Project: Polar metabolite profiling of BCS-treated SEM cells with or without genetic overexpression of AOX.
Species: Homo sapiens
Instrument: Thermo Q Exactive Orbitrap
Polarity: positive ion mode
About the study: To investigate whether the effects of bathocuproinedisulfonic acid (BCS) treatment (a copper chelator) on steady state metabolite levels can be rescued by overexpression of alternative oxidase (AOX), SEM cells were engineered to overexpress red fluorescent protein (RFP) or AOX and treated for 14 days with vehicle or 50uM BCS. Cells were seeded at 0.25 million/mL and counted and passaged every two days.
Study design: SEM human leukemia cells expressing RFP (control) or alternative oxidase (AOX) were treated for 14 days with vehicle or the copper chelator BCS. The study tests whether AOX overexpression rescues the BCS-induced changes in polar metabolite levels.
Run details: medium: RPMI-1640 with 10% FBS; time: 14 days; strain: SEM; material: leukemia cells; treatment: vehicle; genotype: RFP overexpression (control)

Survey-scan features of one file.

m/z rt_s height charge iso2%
381.875 1081 1.4e6 - -
954.675 1081 1.3e6 - -
687.794 1081 1.0e6 - -
910.717 1081 9.8e5 - -
727.814 1081 9.2e5 - -
550.837 1081 6.4e5 - -
592.800 1082 5.8e6 - -
636.787 1082 5.7e6 1 5
804.752 1082 2.3e6 - -
275.912 1082 2.1e6 - -
128.957 1082 1.8e6 - -
791.785 1082 1.0e6 - -
487.840 1082 8.1e5 - -
274.925 1082 6.4e5 - -
128.958 1084 2.3e6 - -
236.921 1084 1.2e6 - -
234.929 1084 7.0e5 - -
129.956 1085 2.7e6 - -
130.957 1085 1.9e6 - -
128.949 1087 1.3e6 - -
128.949 1090 1.8e6 - -
290.883 1102 2.7e6 1 7
356.854 1102 1.4e6 1 6
396.846 1102 9.6e5 - -
250.891 1103 4.0e6 1 7
160.901 1103 2.5e6 - -
184.919 1103 1.9e6 - -
74.096 1103 1.3e6 - -
144.927 1105 1.8e7 1 7
306.857 1106 1.1e6 - -
176.875 1106 8.5e5 - -
266.865 1108 1.9e6 1 14
78.955 1108 1.8e6 - -
200.893 1109 1.2e6 - -
322.830 1109 7.0e5 - -
160.901 1112 1.2e7 1 16
282.838 1112 1.4e6 1 21
216.867 1114 7.7e5 - -
94.929 1115 3.3e6 - -
176.875 1117 8.5e6 1 21
298.812 1117 9.9e5 1 28
128.953 1162 2.4e6 - -
212.095 1170 1.4e6 - -
114.091 1170 8.0e5 - -
118.086 1187 1.6e6 - -
171.149 1192 8.5e5 - -
